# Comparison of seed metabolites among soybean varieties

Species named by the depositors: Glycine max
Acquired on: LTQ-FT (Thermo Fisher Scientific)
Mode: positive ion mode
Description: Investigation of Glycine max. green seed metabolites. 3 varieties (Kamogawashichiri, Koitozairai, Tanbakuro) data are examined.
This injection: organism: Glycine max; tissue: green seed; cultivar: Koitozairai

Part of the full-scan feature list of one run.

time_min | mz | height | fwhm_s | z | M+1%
14.60 | 324.207 | 9.7e2 | 127 | - | -
14.70 | 376.019 | 1.2e3 | 23 | - | -
14.70 | 810.828 | 8.2e2 | 143 | - | -
14.74 | 380.032 | 5.4e3 | 20 | - | -
14.74 | 266.233 | 8.9e2 | 29 | - | -
14.79 | 385.227 | 1.2e3 | 14 | - | -
14.84 | 385.728 | 1.5e3 | 11 | - | -
14.84 | 385.230 | 1.2e3 | 11 | - | -
14.84 | 249.206 | 1.1e3 | 29 | - | -
14.84 | 1123.704 | 9.4e2 | 45 | - | -
14.89 | 391.087 | 1.9e3 | 31 | - | -
14.89 | 408.114 | 1.6e3 | 32 | - | -
14.89 | 1119.645 | 7.4e2 | 40 | - | -
14.98 | 552.355 | 8.4e2 | 20 | - | -
15.03 | 773.327 | 5.1e3 | 11 | 1 | 26
15.03 | 702.298 | 2.7e3 | 11 | - | -
15.03 | 387.188 | 1.7e3 | 11 | - | -
15.03 | 1124.680 | 1.2e3 | 115 | - | -
15.03 | 1005.457 | 8.6e2 | 17 | - | -
15.08 | 378.016 | 1.6e3 | 65 | - | -
15.08 | 1118.639 | 1.0e3 | 251 | - | -
15.08 | 380.042 | 8.3e2 | 62 | - | -
15.17 | 376.019 | 1.5e3 | 45 | - | -
15.17 | 1119.694 | 1.3e3 | 77 | 1 | 47
15.17 | 1118.854 | 7.7e2 | 19 | - | -
15.22 | 541.282 | 1.1e3 | 87 | - | -
15.22 | 373.077 | 9.8e2 | 9 | - | -
15.27 | 609.307 | 1.7e3 | 543 | 1 | 30
15.27 | 235.178 | 1.2e3 | 61 | - | -
15.27 | 378.029 | 1.1e3 | 193 | - | -
15.27 | 1104.708 | 1.0e3 | 33 | - | -
15.27 | 812.419 | 1.0e3 | 22 | - | -
15.31 | 434.153 | 3.3e3 | 14 | - | -
15.31 | 434.179 | 2.1e3 | 14 | - | -
15.31 | 266.232 | 1.2e3 | 158 | - | -
15.31 | 1494.500 | 8.2e2 | 25 | - | -
15.35 | 1147.760 | 1.3e3 | 90 | - | -
15.40 | 474.174 | 1.9e3 | 16 | - | -
15.40 | 304.641 | 1.1e3 | 58 | - | -
15.40 | 198.185 | 9.0e2 | 67 | - | -
15.49 | 378.139 | 2.5e3 | 11 | - | -
15.49 | 607.265 | 7.9e2 | 115 | - | -
15.54 | 374.108 | 1.0e3 | 14 | - | -
15.59 | 249.206 | 1.3e3 | 72 | - | -
15.59 | 357.082 | 1.2e3 | 20 | - | -
15.59 | 608.274 | 8.5e2 | 36 | - | -
15.69 | 1141.660 | 1.3e3 | 44 | - | -
15.73 | 294.264 | 8.4e2 | 33 | - | -
15.78 | 1119.778 | 1.1e3 | 120 | - | -
15.83 | 810.371 | 2.1e3 | 539 | - | -
15.83 | 810.896 | 1.0e3 | 53 | - | -
15.83 | 436.343 | 7.6e2 | 62 | - | -
15.87 | 406.153 | 2.2e3 | 11 | - | -
15.87 | 406.171 | 1.9e3 | 11 | - | -
15.87 | 1123.678 | 1.8e3 | 127 | - | -
15.87 | 406.176 | 1.7e3 | 11 | - | -
15.87 | 406.148 | 1.4e3 | 11 | - | -
15.87 | 1119.817 | 1.1e3 | 75 | - | -
15.87 | 470.358 | 7.4e2 | 25 | - | -
15.92 | 1119.728 | 5.9e3 | 245 | 1 | 37
15.92 | 379.039 | 2.6e3 | 160 | 1 | 23
15.92 | 810.461 | 1.5e3 | 505 | 2 | 94
15.92 | 810.327 | 1.2e3 | 113 | - | -
15.96 | 405.176 | 2.4e3 | 16 | - | -
15.96 | 1118.689 | 1.9e3 | 123 | - | -
15.96 | 1118.853 | 7.4e2 | 30 | 1 | 71
16.01 | 387.177 | 3.0e3 | 11 | - | -
16.01 | 382.029 | 9.0e2 | 30 | - | -
16.05 | 469.354 | 2.0e3 | 38 | - | -
16.05 | 1118.813 | 1.4e3 | 223 | - | -
16.10 | 376.019 | 1.6e3 | 30 | - | -
16.10 | 405.197 | 8.7e2 | 19 | - | -
16.10 | 609.242 | 8.3e2 | 181 | - | -
16.14 | 1102.617 | 1.1e3 | 24 | - | -
16.14 | 236.185 | 8.8e2 | 11 | - | -
16.22 | 445.207 | 4.4e3 | 13 | - | -
16.22 | 378.016 | 2.1e3 | 50 | - | -
16.25 | 378.025 | 2.4e3 | 361 | - | -
16.25 | 102.548 | 1.7e3 | 15 | - | -
16.29 | 409.179 | 5.5e3 | 8 | - | -
16.29 | 409.164 | 5.1e3 | 8 | - | -
16.29 | 246.118 | 4.3e3 | 10 | - | -
16.29 | 649.227 | 4.0e3 | 10 | - | -
16.29 | 246.116 | 3.8e3 | 8 | - | -
16.29 | 206.097 | 3.8e3 | 10 | - | -
16.29 | 102.548 | 3.8e3 | 10 | - | -
16.29 | 1494.513 | 2.9e3 | 14 | - | -
16.29 | 377.041 | 2.0e3 | 17 | - | -
16.29 | 1305.737 | 1.9e3 | 14 | - | -
16.29 | 102.547 | 1.9e3 | 10 | - | -
16.29 | 378.046 | 1.4e3 | 58 | - | -
16.32 | 246.120 | 4.6e3 | 10 | - | -
16.32 | 102.549 | 4.1e3 | 10 | - | -
16.32 | 102.549 | 3.9e3 | 10 | - | -
16.32 | 205.088 | 3.6e3 | 10 | - | -
16.32 | 609.295 | 3.3e3 | 655 | - | -
16.32 | 246.128 | 3.3e3 | 10 | - | -
16.32 | 380.020 | 2.4e3 | 14 | - | -
16.32 | 609.266 | 2.1e3 | 110 | - | -
16.32 | 376.048 | 1.7e3 | 55 | - | -
16.32 | 378.021 | 1.6e3 | 228 | - | -
16.35 | 595.375 | 1.8e3 | 17 | - | -
16.39 | 625.225 | 4.8e3 | 7 | - | -
16.39 | 561.172 | 4.0e3 | 12 | - | -
16.56 | 324.207 | 9.7e2 | 75 | - | -
16.56 | 810.896 | 7.7e2 | 27 | - | -
16.60 | 565.155 | 6.4e3 | 11 | - | -
16.60 | 565.133 | 3.2e3 | 16 | 1 | 36
16.60 | 565.145 | 2.7e3 | 11 | - | -
16.60 | 811.920 | 1.6e3 | 91 | - | -
16.60 | 391.290 | 1.3e3 | 24 | - | -
16.60 | 811.445 | 9.7e2 | 83 | - | -
16.65 | 469.354 | 1.8e3 | 29 | - | -
16.65 | 266.232 | 1.2e3 | 29 | - | -
16.65 | 198.185 | 9.0e2 | 21 | - | -
16.69 | 609.267 | 1.6e3 | 70 | - | -
16.69 | 405.197 | 7.4e2 | 34 | - | -
16.74 | 435.136 | 5.3e3 | 13 | - | -
16.74 | 435.142 | 4.1e3 | 10 | - | -
16.74 | 452.155 | 2.4e3 | 10 | - | -
16.74 | 376.019 | 1.7e3 | 56 | - | -
16.74 | 411.187 | 1.6e3 | 19 | - | -
16.74 | 374.108 | 8.1e2 | 24 | - | -
16.78 | 380.032 | 6.1e3 | 116 | - | -
16.78 | 540.947 | 1.5e3 | 43 | - | -
16.78 | 811.463 | 8.6e2 | 51 | - | -
16.78 | 1101.577 | 8.5e2 | 95 | 1 | 82
16.82 | 357.081 | 2.4e3 | 13 | - | -
16.82 | 224.186 | 9.8e2 | 34 | - | -
16.87 | 378.016 | 1.5e3 | 38 | - | -
16.96 | 610.311 | 7.3e2 | 40 | - | -
17.00 | 295.141 | 1.5e3 | 9 | - | -
17.03 | 189.015 | 7.2e2 | 70 | - | -
17.07 | 810.371 | 2.1e3 | 97 | - | -
17.07 | 810.349 | 1.1e3 | 93 | - | -
17.07 | 188.017 | 1.0e3 | 38 | - | -
17.07 | 607.265 | 7.8e2 | 62 | - | -
17.07 | 377.027 | 7.5e2 | 24 | - | -
17.11 | 810.895 | 1.3e3 | 61 | - | -
17.15 | 404.155 | 3.5e3 | 14 | - | -
17.15 | 387.129 | 2.4e3 | 9 | - | -
17.15 | 377.043 | 9.2e2 | 65 | - | -
17.15 | 1140.703 | 7.5e2 | 15 | - | -
17.19 | 625.276 | 4.5e3 | 673 | - | -
17.19 | 784.754 | 1.2e3 | 40 | - | -
17.23 | 540.612 | 1.5e3 | 83 | - | -
17.28 | 378.015 | 1.6e3 | 19 | - | -
17.32 | 1123.705 | 1.1e3 | 19 | - | -
17.32 | 1101.534 | 1.1e3 | 97 | - | -
17.37 | 610.284 | 5.9e3 | 352 | - | -
17.37 | 610.259 | 1.1e3 | 93 | - | -
17.37 | 1104.718 | 7.6e2 | 22 | - | -
17.41 | 379.039 | 2.5e3 | 71 | - | -
17.41 | 551.352 | 1.6e3 | 43 | 1 | 40
17.41 | 376.032 | 1.3e3 | 95 | - | -
17.46 | 811.419 | 5.6e3 | 639 | - | -
17.46 | 665.187 | 2.1e3 | 8 | - | -
17.46 | 665.142 | 2.0e3 | 11 | - | -
17.46 | 1101.746 | 2.0e3 | 102 | - | -
17.46 | 376.019 | 1.4e3 | 17 | - | -
17.46 | 810.829 | 9.4e2 | 93 | - | -
17.51 | 1139.654 | 4.2e3 | 64 | 1 | 77
17.51 | 560.269 | 3.4e3 | 16 | - | -
17.51 | 391.284 | 3.1e3 | 81 | - | -
17.51 | 609.255 | 2.9e3 | 682 | - | -
17.51 | 609.307 | 1.9e3 | 103 | - | -
17.51 | 376.024 | 1.4e3 | 100 | - | -
17.51 | 810.963 | 1.3e3 | 27 | - | -
17.51 | 1139.614 | 9.4e2 | 56 | - | -
17.55 | 1118.689 | 2.3e3 | 90 | 1 | 84
17.55 | 811.376 | 9.6e2 | 37 | - | -
17.59 | 1118.773 | 2.4e3 | 33 | 1 | 54
17.59 | 1118.812 | 2.1e3 | 56 | - | -
17.59 | 609.269 | 1.6e3 | 54 | - | -
17.59 | 626.280 | 1.5e3 | 91 | - | -
17.59 | 1104.704 | 1.3e3 | 19 | - | -
17.59 | 235.185 | 1.3e3 | 24 | - | -
17.59 | 611.287 | 1.3e3 | 19 | - | -
17.59 | 378.029 | 1.1e3 | 95 | - | -
17.59 | 380.048 | 8.6e2 | 16 | - | -
17.68 | 376.028 | 2.4e3 | 363 | - | -
17.68 | 469.354 | 1.9e3 | 66 | - | -
17.68 | 304.634 | 1.3e3 | 83 | - | -
17.73 | 266.232 | 1.6e3 | 86 | - | -
17.73 | 235.173 | 1.2e3 | 69 | - | -
17.73 | 810.851 | 9.6e2 | 93 | - | -
17.77 | 398.108 | 3.6e3 | 13 | - | -
17.77 | 378.016 | 1.9e3 | 39 | - | -
17.77 | 376.019 | 1.6e3 | 28 | - | -
17.77 | 420.179 | 1.1e3 | 13 | - | -
17.77 | 198.186 | 1.1e3 | 32 | - | -
17.77 | 1119.816 | 1.1e3 | 52 | - | -
17.82 | 227.127 | 5.4e3 | 17 | - | -
17.82 | 1123.678 | 3.3e3 | 50 | - | -
17.82 | 438.140 | 1.8e3 | 10 | - | -
17.82 | 304.638 | 1.0e3 | 83 | - | -
17.82 | 380.042 | 9.6e2 | 93 | - | -
17.86 | 1120.730 | 2.5e3 | 92 | - | -
17.86 | 551.854 | 1.5e3 | 93 | - | -
17.90 | 1118.640 | 1.5e3 | 95 | - | -
